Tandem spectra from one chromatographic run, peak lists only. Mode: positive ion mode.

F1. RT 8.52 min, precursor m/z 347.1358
224.020 / 100;
80.872 / 97;
102.106 / 68;
247.178 / 40;
90.947 / 39;
289.087 / 35;
83.062 / 30;
143.037 / 24;
246.123 / 24;
278.922 / 22;
231.000 / 21;
286.949 / 19;
220.952 / 19;
123.123 / 18;
291.005 / 15;
124.108 / 15;
168.989 / 14;
100.119 / 13;
202.127 / 12;
145.019 / 11;
210.933 / 11;
271.082 / 10

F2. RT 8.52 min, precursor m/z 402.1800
226.046 / 100;
296.083 / 99;
99.064 / 95;
225.035 / 95;
239.122 / 71;
222.089 / 63;
239.983 / 61;
300.007 / 56;
221.082 / 45;
80.898 / 42;
295.212 / 40;
149.025 / 36;
90.961 / 36;
100.063 / 32;
123.136 / 31;
171.113 / 26;
197.059 / 25;
227.015 / 23;
167.084 / 21;
299.095 / 21;
82.986 / 20;
287.065 / 17

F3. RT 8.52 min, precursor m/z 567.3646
485.307 / 100;
284.200 / 36;
202.054 / 16;
84.093 / 14;
123.103 / 12;
166.144 / 12;
285.232 / 8;
509.197 / 8;
216.143 / 5;
245.160 / 4;
511.196 / 4;
527.361 / 4;
529.442 / 3;
367.165 / 3;
467.112 / 3;
387.073 / 3;
511.549 / 2;
493.180 / 2;
162.164 / 2;
523.223 / 2

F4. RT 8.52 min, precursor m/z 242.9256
102.117 / 100;
143.087 / 50;
123.086 / 42;
202.132 / 32;
56.955 / 19;
193.097 / 19;
145.061 / 16;
102.944 / 14;
85.024 / 13;
61.972 / 12;
84.092 / 11;
184.946 / 11;
116.043 / 10;
67.029 / 6;
95.068 / 6;
83.063 / 6;
54.985 / 5;
128.104 / 5;
57.968 / 5;
212.999 / 4;
225.118 / 4;
106.967 / 3

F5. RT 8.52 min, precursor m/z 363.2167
90.947 / 100;
158.946 / 67;
149.014 / 24;
226.988 / 13;
121.045 / 11;
304.988 / 10;
80.942 / 7;
56.999 / 7;
309.216 / 6;
123.154 / 6;
327.153 / 5;
135.080 / 5;
102.092 / 5;
143.092 / 5;
344.952 / 4;
302.816 / 4;
345.332 / 4;
267.279 / 4;
171.012 / 4;
97.120 / 3;
251.241 / 3;
249.018 / 3

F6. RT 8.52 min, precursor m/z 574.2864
360.091 / 100;
216.126 / 87;
159.018 / 39;
123.109 / 27;
176.102 / 11;
386.130 / 11;
320.014 / 5;
115.088 / 5;
298.105 / 5;
506.216 / 4;
256.051 / 4;
216.768 / 4;
145.008 / 4;
80.940 / 4;
433.354 / 4;
458.181 / 4;
434.478 / 4;
268.094 / 4;
181.088 / 4;
302.184 / 3;
341.043 / 3;
556.457 / 3

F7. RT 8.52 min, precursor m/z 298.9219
281.090 / 100;
80.919 / 20;
164.992 / 18;
104.946 / 18;
162.967 / 12;
240.917 / 9;
82.921 / 8;
90.987 / 7;
117.054 / 6;
283.032 / 6;
163.950 / 6;
64.928 / 5;
230.979 / 5;
228.949 / 5;
213.041 / 5;
170.882 / 4;
123.106 / 3;
227.180 / 3;
68.986 / 3;
271.104 / 3;
54.950 / 3;
111.009 / 3

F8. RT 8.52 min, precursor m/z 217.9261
100.119 / 100;
156.023 / 33;
112.083 / 27;
80.940 / 22;
111.088 / 18;
174.083 / 14;
54.921 / 12;
155.070 / 11;
84.068 / 11;
83.052 / 11;
84.946 / 11;
76.925 / 9;
130.051 / 7;
101.028 / 7;
102.088 / 7;
159.953 / 7;
158.007 / 7;
129.040 / 6;
118.054 / 6;
58.961 / 5;
200.129 / 5;
142.098 / 4

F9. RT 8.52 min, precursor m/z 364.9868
249.007 / 100;
189.065 / 91;
244.991 / 80;
306.922 / 74;
80.904 / 73;
90.968 / 53;
304.737 / 36;
191.023 / 34;
297.110 / 28;
170.851 / 25;
160.836 / 24;
305.225 / 20;
123.122 / 20;
82.923 / 20;
286.880 / 19;
268.877 / 19;
270.920 / 18;
202.050 / 18;
242.858 / 17;
344.929 / 17;
134.911 / 16;
228.850 / 16

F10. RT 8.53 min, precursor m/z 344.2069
202.976 / 100;
344.202 / 62;
144.123 / 29;
123.061 / 19;
164.041 / 12;
102.082 / 11;
80.989 / 10;
86.048 / 10;
221.051 / 9;
226.017 / 8;
216.132 / 8;
88.967 / 8;
202.066 / 8;
326.893 / 7;
219.929 / 6;
133.080 / 5;
158.921 / 5;
82.998 / 5;
326.059 / 5;
100.017 / 4;
90.941 / 4;
144.995 / 4

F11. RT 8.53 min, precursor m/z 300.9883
86.088 / 100;
242.981 / 62;
87.035 / 56;
123.111 / 53;
216.052 / 47;
105.005 / 44;
241.957 / 43;
80.991 / 43;
102.102 / 42;
202.074 / 31;
184.858 / 29;
222.938 / 29;
283.098 / 27;
232.907 / 24;
250.750 / 24;
96.909 / 22;
143.062 / 21;
134.914 / 20;
159.034 / 18;
83.004 / 16;
241.074 / 16;
57.980 / 15

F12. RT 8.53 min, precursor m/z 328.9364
203.028 / 100;
98.983 / 99;
134.967 / 85;
270.923 / 84;
80.958 / 76;
82.981 / 27;
123.151 / 23;
242.951 / 22;
144.974 / 21;
162.918 / 20;
197.132 / 16;
142.943 / 15;
216.065 / 15;
255.025 / 14;
240.163 / 14;
104.987 / 13;
183.023 / 13;
288.862 / 13;
90.927 / 12;
222.012 / 12;
208.976 / 12;
220.855 / 12

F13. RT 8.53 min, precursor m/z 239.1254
221.047 / 100;
90.988 / 59;
72.937 / 45;
89.088 / 33;
56.953 / 21;
123.121 / 19;
81.049 / 14;
105.035 / 12;
64.946 / 12;
109.074 / 11;
193.093 / 11;
133.046 / 10;
69.063 / 10;
175.129 / 9;
164.964 / 9;
137.054 / 8;
95.084 / 8;
161.057 / 8;
181.038 / 7;
149.014 / 7;
121.089 / 6;
92.985 / 6

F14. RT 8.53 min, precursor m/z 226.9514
91.009 / 100;
54.963 / 51;
83.032 / 27;
72.971 / 11;
84.948 / 6;
158.972 / 2;
209.068 / 2

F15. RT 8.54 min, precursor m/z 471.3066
102.074 / 100;
371.105 / 42;
123.126 / 31;
371.438 / 28;
164.876 / 19;
184.150 / 17;
324.228 / 15;
331.211 / 13;
202.001 / 10;
302.250 / 9;
271.036 / 9;
424.246 / 7;
454.225 / 7;
267.008 / 6;
84.051 / 6;
251.175 / 5;
413.279 / 5;
411.268 / 5;
453.726 / 4;
137.039 / 4;
162.036 / 4;
142.998 / 4

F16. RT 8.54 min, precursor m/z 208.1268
148.089 / 100;
166.041 / 64;
66.965 / 33;
81.036 / 5;
166.985 / 4;
165.025 / 4;
146.042 / 3;
78.969 / 3;
149.998 / 2;
70.070 / 2;
57.016 / 2;
96.013 / 2;
84.938 / 2

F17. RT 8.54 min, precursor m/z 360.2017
102.027 / 100;
216.099 / 61;
159.061 / 52;
123.108 / 44;
260.120 / 33;
142.023 / 32;
176.029 / 26;
99.073 / 21;
80.990 / 13;
72.960 / 11;
164.151 / 11;
83.987 / 11;
88.044 / 10;
341.875 / 10;
162.957 / 8;
61.937 / 8;
114.993 / 7;
184.204 / 7;
220.002 / 7;
228.153 / 6;
219.054 / 6;
128.944 / 6

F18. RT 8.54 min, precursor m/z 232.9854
97.038 / 100;
104.944 / 61;
215.028 / 60;
177.035 / 50;
56.959 / 41;
152.866 / 41;
175.142 / 29;
58.952 / 29;
173.102 / 28;
158.983 / 26;
144.992 / 26;
133.069 / 25;
121.052 / 24;
149.137 / 22;
162.969 / 20;
82.929 / 20;
160.955 / 20;
54.988 / 19;
90.968 / 19;
81.020 / 19;
218.871 / 17;
146.957 / 16

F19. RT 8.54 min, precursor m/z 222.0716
91.000 / 100;
73.015 / 83;
95.037 / 19;
142.958 / 8;
164.029 / 6;
105.043 / 5;
57.965 / 4;
81.004 / 4;
123.029 / 4;
164.973 / 4;
74.966 / 4;
175.071 / 3;
102.077 / 3;
77.026 / 3;
161.110 / 3;
202.943 / 3;
121.009 / 3;
206.993 / 3;
57.023 / 3;
179.122 / 3;
137.035 / 3;
204.041 / 3

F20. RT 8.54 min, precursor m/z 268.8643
99.041 / 100;
188.953 / 35;
80.926 / 31;
54.959 / 27;
82.899 / 11;
208.970 / 8;
218.862 / 5;
88.992 / 5;
251.074 / 5;
142.835 / 4;
122.971 / 4;
64.927 / 4;
133.109 / 3;
149.002 / 3;
211.027 / 3;
207.011 / 2;
226.950 / 2;
166.979 / 2;
91.096 / 2

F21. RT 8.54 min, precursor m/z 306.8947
249.011 / 100;
90.957 / 87;
170.917 / 83;
80.882 / 54;
190.981 / 51;
120.967 / 49;
246.988 / 31;
163.921 / 27;
168.919 / 23;
166.041 / 23;
99.051 / 21;
212.992 / 21;
228.969 / 20;
289.091 / 20;
165.018 / 19;
264.820 / 19;
64.909 / 18;
186.869 / 18;
188.851 / 16;
123.061 / 15;
187.232 / 12;
184.991 / 10

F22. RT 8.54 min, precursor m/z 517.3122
449.315 / 100;
102.119 / 91;
123.124 / 41;
239.050 / 38;
200.096 / 36;
257.106 / 33;
302.239 / 31;
221.103 / 30;
328.326 / 27;
184.153 / 23;
80.993 / 20;
384.044 / 20;
311.274 / 19;
181.078 / 18;
254.937 / 18;
313.043 / 18;
224.861 / 17;
136.988 / 17;
216.107 / 16;
177.060 / 16;
295.156 / 16;
459.106 / 15

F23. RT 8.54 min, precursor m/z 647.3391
216.050 / 100;
433.392 / 25;
433.091 / 20;
123.112 / 17;
298.242 / 9;
529.265 / 7;
386.387 / 7;
202.171 / 7;
600.246 / 6;
611.202 / 6;
184.092 / 6;
166.018 / 6;
520.907 / 6;
475.498 / 5;
509.916 / 4;
195.093 / 4;
150.975 / 4;
226.980 / 4;
433.769 / 4;
590.114 / 4;
392.860 / 4;
385.997 / 4

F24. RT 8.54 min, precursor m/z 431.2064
217.093 / 100;
158.900 / 96;
216.171 / 90;
226.999 / 79;
90.970 / 71;
119.088 / 49;
99.021 / 30;
123.113 / 27;
135.050 / 24;
208.957 / 13;
243.005 / 11;
124.140 / 11;
80.999 / 8;
373.010 / 7;
315.003 / 7;
360.702 / 7;
371.080 / 7;
176.105 / 7;
107.048 / 6;
294.854 / 6;
361.030 / 5;
114.984 / 5

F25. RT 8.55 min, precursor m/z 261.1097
80.936 / 100;
135.015 / 84;
203.070 / 16;
82.985 / 10;
218.970 / 10;
120.081 / 8;
144.975 / 7;
243.014 / 7;
176.862 / 5;
220.905 / 5;
133.125 / 4;
112.983 / 4;
123.012 / 4;
140.943 / 4;
149.085 / 4;
85.041 / 4;
217.093 / 3;
161.040 / 3;
158.920 / 3;
114.060 / 3;
215.061 / 3;
142.860 / 2

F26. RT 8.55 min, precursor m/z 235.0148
56.945 / 100;
179.082 / 95;
123.017 / 17;
102.063 / 11;
81.012 / 9;
86.033 / 9;
98.957 / 8;
95.075 / 7;
90.920 / 7;
161.079 / 7;
175.005 / 7;
177.099 / 6;
217.144 / 5;
132.913 / 5;
206.976 / 5;
165.044 / 5;
100.988 / 4;
104.946 / 4;
147.059 / 4;
119.057 / 4;
121.112 / 4;
112.074 / 4

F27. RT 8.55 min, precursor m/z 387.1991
134.993 / 100;
227.056 / 87;
225.027 / 63;
241.089 / 60;
80.956 / 55;
246.074 / 51;
226.134 / 39;
143.077 / 38;
148.955 / 37;
221.068 / 35;
123.100 / 35;
223.102 / 35;
270.828 / 34;
297.110 / 32;
300.987 / 31;
255.075 / 30;
239.220 / 28;
91.012 / 28;
329.168 / 26;
266.995 / 24;
166.954 / 23;
73.026 / 22

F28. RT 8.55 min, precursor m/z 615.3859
216.021 / 100;
123.146 / 59;
401.152 / 53;
371.217 / 50;
515.261 / 46;
102.082 / 26;
314.329 / 26;
557.158 / 20;
202.013 / 20;
200.062 / 17;
260.065 / 17;
284.031 / 16;
331.064 / 15;
324.238 / 13;
216.766 / 12;
433.087 / 11;
183.937 / 11;
142.145 / 10;
479.233 / 10;
561.019 / 9;
454.099 / 9;
180.874 / 9

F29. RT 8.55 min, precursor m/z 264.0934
222.027 / 100;
204.097 / 49;
264.093 / 17;
206.041 / 8;
221.114 / 4;
220.114 / 3;
246.048 / 3;
247.118 / 3;
100.054 / 3;
57.896 / 3;
81.078 / 2;
163.964 / 2;
166.002 / 2;
123.111 / 2

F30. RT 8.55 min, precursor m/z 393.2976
123.128 / 100;
202.105 / 80;
102.061 / 78;
143.075 / 63;
216.100 / 53;
80.940 / 40;
145.023 / 36;
253.051 / 35;
209.186 / 33;
99.126 / 31;
289.063 / 31;
245.070 / 31;
176.064 / 30;
140.000 / 30;
164.030 / 28;
192.971 / 28;
149.020 / 27;
184.111 / 26;
302.275 / 22;
246.130 / 22;
120.047 / 22;
272.048 / 22

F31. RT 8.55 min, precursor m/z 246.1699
164.052 / 100;
102.113 / 57;
204.022 / 44;
115.065 / 39;
99.012 / 30;
84.110 / 29;
101.004 / 28;
68.954 / 26;
189.079 / 21;
161.986 / 21;
144.985 / 16;
146.087 / 15;
221.981 / 14;
228.054 / 13;
85.054 / 13;
106.078 / 12;
73.033 / 10;
190.101 / 9;
142.065 / 9;
202.016 / 9;
119.968 / 8;
206.026 / 8

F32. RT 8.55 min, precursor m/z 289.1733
148.044 / 100;
166.071 / 65;
90.964 / 24;
220.942 / 4;
168.889 / 4;
230.893 / 2;
80.988 / 2

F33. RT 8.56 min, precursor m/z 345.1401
222.058 / 100;
345.140 / 80;
204.110 / 34;
80.974 / 18;
82.938 / 14;
90.985 / 9;
102.090 / 7;
123.108 / 5;
189.053 / 5;
286.752 / 5;
287.157 / 4;
216.973 / 3;
197.067 / 3;
158.927 / 3;
219.067 / 3;
242.938 / 3;
203.078 / 3;
140.962 / 2;
224.848 / 2;
169.042 / 2;
327.114 / 2

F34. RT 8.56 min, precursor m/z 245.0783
144.971 / 100;
84.006 / 64;
227.022 / 53;
80.949 / 48;
204.027 / 47;
99.032 / 43;
126.041 / 39;
54.928 / 38;
102.130 / 38;
202.014 / 38;
83.048 / 36;
184.933 / 33;
217.062 / 27;
222.007 / 26;
84.934 / 25;
164.946 / 25;
143.967 / 20;
186.876 / 19;
163.066 / 17;
86.031 / 17;
105.038 / 16;
56.933 / 15

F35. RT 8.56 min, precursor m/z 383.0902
203.047 / 100;
242.040 / 97;
215.950 / 38;
80.903 / 26;
259.987 / 23;
126.063 / 20;
324.947 / 20;
135.048 / 18;
82.910 / 12;
288.965 / 11;
266.993 / 10;
343.013 / 8;
198.944 / 8;
315.245 / 8;
123.152 / 8;
323.258 / 7;
314.832 / 7;
247.147 / 7;
322.789 / 7;
246.792 / 7;
163.977 / 6;
244.883 / 6

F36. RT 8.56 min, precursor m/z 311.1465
239.058 / 100;
221.078 / 73;
311.147 / 39;
225.021 / 38;
72.982 / 19;
91.024 / 18;
174.969 / 15;
134.966 / 15;
242.931 / 14;
230.945 / 14;
80.987 / 9;
253.023 / 9;
185.010 / 7;
64.911 / 6;
238.243 / 6;
123.057 / 6;
226.956 / 6;
56.960 / 5;
237.146 / 5;
293.007 / 4;
271.114 / 4;
107.061 / 3

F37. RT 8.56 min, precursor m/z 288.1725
147.059 / 100;
165.080 / 69;
74.069 / 58;
85.110 / 20;
80.895 / 16;
161.893 / 15;
164.097 / 14;
100.036 / 12;
72.081 / 12;
123.115 / 12;
156.083 / 11;
83.003 / 11;
57.948 / 8;
216.112 / 8;
203.949 / 7;
221.936 / 7;
269.949 / 7;
144.071 / 7;
201.993 / 7;
68.936 / 6;
228.137 / 6;
232.048 / 6

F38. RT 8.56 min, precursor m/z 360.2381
102.114 / 100;
216.120 / 52;
123.078 / 43;
158.997 / 43;
260.112 / 31;
99.081 / 29;
142.059 / 24;
176.026 / 22;
100.077 / 12;
80.981 / 11;
84.073 / 11;
72.963 / 10;
88.046 / 9;
163.071 / 9;
146.085 / 9;
219.919 / 9;
115.037 / 9;
62.064 / 8;
164.031 / 7;
271.161 / 6;
128.164 / 6;
184.127 / 6

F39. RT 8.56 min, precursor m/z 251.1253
135.054 / 100;
149.001 / 98;
98.916 / 96;
233.049 / 81;
191.008 / 73;
80.944 / 60;
56.993 / 59;
120.078 / 34;
123.095 / 34;
95.020 / 33;
193.071 / 32;
152.982 / 28;
105.026 / 25;
83.023 / 24;
133.057 / 21;
145.034 / 20;
120.972 / 20;
165.029 / 19;
205.212 / 18;
209.058 / 18;
158.958 / 18;
222.913 / 17

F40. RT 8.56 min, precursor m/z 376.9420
80.902 / 100;
90.948 / 42;
135.044 / 33;
104.896 / 31;
376.938 / 28;
298.884 / 24;
82.931 / 18;
240.875 / 16;
158.920 / 16;
123.079 / 15;
172.974 / 14;
319.042 / 13;
249.003 / 12;
258.826 / 12;
280.896 / 12;
202.082 / 12;
191.018 / 11;
142.969 / 11;
64.982 / 10;
250.963 / 10;
196.945 / 10;
200.876 / 9

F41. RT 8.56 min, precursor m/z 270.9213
135.013 / 100;
105.010 / 59;
81.031 / 17;
82.993 / 14;
220.949 / 13;
145.038 / 13;
242.785 / 12;
88.056 / 10;
116.930 / 9;
142.057 / 9;
90.923 / 8;
213.053 / 8;
123.055 / 8;
229.044 / 8;
142.989 / 7;
253.200 / 7;
202.208 / 6;
211.142 / 6;
88.936 / 5;
197.060 / 4;
202.863 / 4;
96.985 / 4

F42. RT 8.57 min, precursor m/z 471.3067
216.159 / 100;
258.140 / 96;
102.123 / 63;
123.091 / 41;
372.305 / 22;
80.903 / 18;
103.088 / 16;
176.073 / 13;
124.083 / 11;
133.031 / 10;
217.975 / 9;
209.926 / 8;
288.125 / 8;
331.240 / 8;
87.013 / 7;
241.998 / 7;
390.195 / 7;
101.030 / 6;
174.837 / 6;
159.190 / 6;
284.256 / 6;
124.960 / 6

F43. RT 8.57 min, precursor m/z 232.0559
204.087 / 100;
206.033 / 62;
90.967 / 44;
85.006 / 38;
56.978 / 34;
176.048 / 33;
194.125 / 29;
213.973 / 29;
85.989 / 28;
99.078 / 26;
100.992 / 20;
179.216 / 19;
165.914 / 19;
189.033 / 18;
215.105 / 18;
69.013 / 17;
129.933 / 17;
202.018 / 16;
149.948 / 15;
64.882 / 13;
222.072 / 13;
174.152 / 13

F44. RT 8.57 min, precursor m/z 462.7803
359.997 / 100;
80.914 / 74;
430.114 / 37;
326.947 / 33;
191.022 / 31;
200.869 / 29;
268.883 / 29;
91.035 / 28;
230.885 / 25;
216.874 / 24;
404.935 / 23;
83.000 / 23;
346.995 / 22;
278.926 / 22;
336.901 / 22;
258.858 / 22;
143.027 / 21;
359.000 / 19;
394.881 / 18;
123.082 / 17;
288.980 / 17;
344.798 / 16

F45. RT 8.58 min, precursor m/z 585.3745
216.092 / 100;
202.088 / 85;
284.155 / 81;
102.091 / 76;
184.162 / 75;
371.201 / 73;
123.072 / 49;
385.392 / 38;
324.116 / 23;
485.512 / 23;
84.059 / 17;
467.371 / 17;
449.539 / 14;
302.055 / 14;
402.352 / 13;
485.085 / 12;
469.228 / 11;
298.083 / 11;
328.198 / 11;
385.073 / 10;
402.012 / 10;
80.988 / 9

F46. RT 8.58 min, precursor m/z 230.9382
64.981 / 100;
104.944 / 52;
80.939 / 50;
171.006 / 23;
175.048 / 22;
203.083 / 19;
82.921 / 18;
184.946 / 17;
188.847 / 17;
161.028 / 17;
213.010 / 17;
132.959 / 13;
148.893 / 12;
84.954 / 11;
156.904 / 11;
107.094 / 11;
68.934 / 11;
192.905 / 10;
108.985 / 10;
121.148 / 9;
162.832 / 9;
173.032 / 9

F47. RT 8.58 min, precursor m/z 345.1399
102.116 / 100;
246.186 / 80;
123.145 / 26;
206.110 / 15;
145.064 / 13;
189.033 / 9;
80.916 / 9;
184.216 / 8;
210.084 / 8;
288.082 / 8;
223.026 / 6;
202.154 / 5;
128.125 / 5;
222.014 / 5;
61.950 / 5;
84.101 / 4;
99.010 / 3;
187.924 / 3;
83.066 / 3;
101.002 / 2;
205.243 / 2;
161.983 / 2

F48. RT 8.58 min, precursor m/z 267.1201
80.907 / 100;
82.971 / 59;
224.978 / 27;
133.039 / 20;
149.027 / 17;
249.036 / 16;
99.012 / 14;
140.904 / 14;
209.056 / 14;
109.073 / 12;
85.079 / 12;
56.934 / 11;
123.053 / 11;
191.073 / 11;
199.055 / 10;
91.001 / 10;
94.946 / 10;
121.023 / 9;
222.931 / 9;
207.085 / 9;
189.136 / 8;
64.915 / 8

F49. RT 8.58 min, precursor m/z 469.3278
102.075 / 100;
452.040 / 49;
168.127 / 42;
452.394 / 36;
123.072 / 33;
451.172 / 29;
369.247 / 28;
184.159 / 20;
411.156 / 14;
423.182 / 14;
86.092 / 12;
286.035 / 12;
343.185 / 11;
84.074 / 10;
234.054 / 10;
328.966 / 8;
223.007 / 8;
439.125 / 8;
112.047 / 8;
169.057 / 7;
302.282 / 6;
202.155 / 6

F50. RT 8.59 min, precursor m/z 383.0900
225.036 / 100;
239.060 / 43;
102.110 / 39;
221.032 / 34;
91.112 / 26;
299.062 / 23;
167.050 / 19;
227.067 / 18;
123.061 / 16;
202.200 / 16;
149.062 / 15;
184.200 / 14;
295.037 / 14;
334.690 / 13;
80.998 / 12;
191.030 / 11;
284.762 / 11;
335.220 / 11;
248.856 / 10;
234.198 / 8;
249.176 / 8;
193.233 / 8

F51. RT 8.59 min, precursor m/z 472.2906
216.122 / 100;
258.196 / 97;
123.056 / 64;
102.065 / 62;
372.128 / 29;
80.985 / 19;
257.858 / 16;
133.026 / 15;
175.989 / 15;
103.047 / 14;
209.916 / 14;
183.951 / 12;
203.126 / 10;
425.367 / 8;
242.137 / 8;
332.038 / 8;
371.037 / 8;
375.941 / 7;
453.967 / 7;
390.263 / 7;
89.059 / 6;
141.907 / 6

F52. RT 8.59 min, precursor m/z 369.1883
299.014 / 100;
149.018 / 90;
166.977 / 81;
327.137 / 23;
281.077 / 21;
225.027 / 8;
91.006 / 7;
282.998 / 7;
73.056 / 6;
300.869 / 6;
105.020 / 5;
123.013 / 4;
233.144 / 4;
96.986 / 3;
310.984 / 3;
174.949 / 3;
231.049 / 3;
237.206 / 2;
250.956 / 2;
232.820 / 2;
243.028 / 2;
134.922 / 2

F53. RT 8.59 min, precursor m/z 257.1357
80.941 / 100;
83.005 / 38;
102.138 / 26;
123.097 / 21;
56.944 / 20;
202.073 / 15;
121.024 / 14;
140.891 / 12;
162.975 / 10;
198.846 / 9;
145.151 / 8;
143.061 / 8;
85.011 / 7;
239.217 / 7;
71.053 / 7;
193.104 / 6;
199.188 / 6;
69.012 / 5;
197.063 / 5;
95.107 / 5;
84.069 / 5;
149.014 / 4

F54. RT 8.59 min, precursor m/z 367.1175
100.982 / 100;
184.190 / 52;
164.017 / 51;
80.925 / 42;
58.994 / 33;
350.073 / 30;
232.093 / 25;
133.947 / 24;
191.961 / 23;
165.162 / 22;
158.997 / 21;
250.282 / 20;
271.822 / 20;
310.036 / 20;
142.949 / 19;
300.208 / 19;
244.168 / 19;
227.029 / 19;
249.818 / 18;
348.070 / 17;
90.930 / 17;
82.930 / 16

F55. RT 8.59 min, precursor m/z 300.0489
86.048 / 100;
123.105 / 42;
216.180 / 18;
143.038 / 17;
102.119 / 16;
202.062 / 14;
81.044 / 12;
193.100 / 9;
176.114 / 8;
159.062 / 8;
112.109 / 7;
57.035 / 7;
115.057 / 7;
282.166 / 6;
250.133 / 5;
168.144 / 5;
85.056 / 4;
99.072 / 4;
84.085 / 4;
184.062 / 3;
58.027 / 3;
95.054 / 3

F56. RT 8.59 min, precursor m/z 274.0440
74.030 / 100;
174.116 / 61;
164.025 / 55;
256.179 / 46;
111.120 / 43;
69.018 / 41;
80.889 / 37;
113.062 / 37;
216.180 / 35;
102.100 / 35;
134.069 / 31;
133.034 / 30;
123.097 / 28;
84.973 / 27;
57.948 / 25;
239.227 / 25;
83.074 / 22;
220.998 / 22;
90.945 / 18;
119.996 / 17;
213.916 / 17;
159.052 / 16

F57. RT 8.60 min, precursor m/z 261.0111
134.988 / 100;
82.989 / 27;
203.027 / 18;
176.957 / 14;
243.118 / 13;
219.058 / 9;
145.015 / 9;
220.792 / 8;
142.940 / 7;
133.053 / 6;
217.037 / 6;
149.027 / 5;
140.975 / 5;
64.889 / 5;
119.998 / 5;
201.025 / 5;
162.956 / 4;
56.953 / 4;
122.937 / 4;
105.008 / 4;
172.976 / 4;
112.968 / 4

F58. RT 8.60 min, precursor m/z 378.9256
80.931 / 100;
82.910 / 36;
135.010 / 30;
242.813 / 28;
321.010 / 28;
143.067 / 22;
184.851 / 21;
310.869 / 19;
123.077 / 18;
174.998 / 16;
262.969 / 16;
202.078 / 16;
198.914 / 12;
106.960 / 12;
231.008 / 12;
250.142 / 12;
144.973 / 11;
282.854 / 11;
203.059 / 10;
191.021 / 10;
193.035 / 10;
90.934 / 9

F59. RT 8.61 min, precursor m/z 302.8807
244.918 / 100;
242.865 / 38;
166.932 / 32;
102.004 / 28;
90.972 / 27;
184.889 / 26;
234.946 / 22;
99.054 / 21;
80.891 / 20;
177.039 / 13;
285.060 / 13;
103.038 / 13;
123.083 / 10;
188.951 / 9;
206.892 / 9;
124.062 / 9;
186.914 / 8;
64.931 / 8;
160.947 / 7;
162.040 / 7;
133.086 / 6;
202.011 / 6

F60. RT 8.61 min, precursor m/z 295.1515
225.027 / 100;
91.019 / 72;
73.007 / 25;
227.006 / 17;
158.960 / 15;
123.153 / 8;
202.189 / 8;
102.088 / 7;
81.039 / 7;
216.123 / 5;
143.076 / 5;
56.989 / 5;
145.046 / 3;
84.089 / 3;
229.078 / 2

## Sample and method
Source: Homo sapiens
Acquired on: Orbitrap Eclipse
Method: MS/MS in quadrupole linear ion trap
Material: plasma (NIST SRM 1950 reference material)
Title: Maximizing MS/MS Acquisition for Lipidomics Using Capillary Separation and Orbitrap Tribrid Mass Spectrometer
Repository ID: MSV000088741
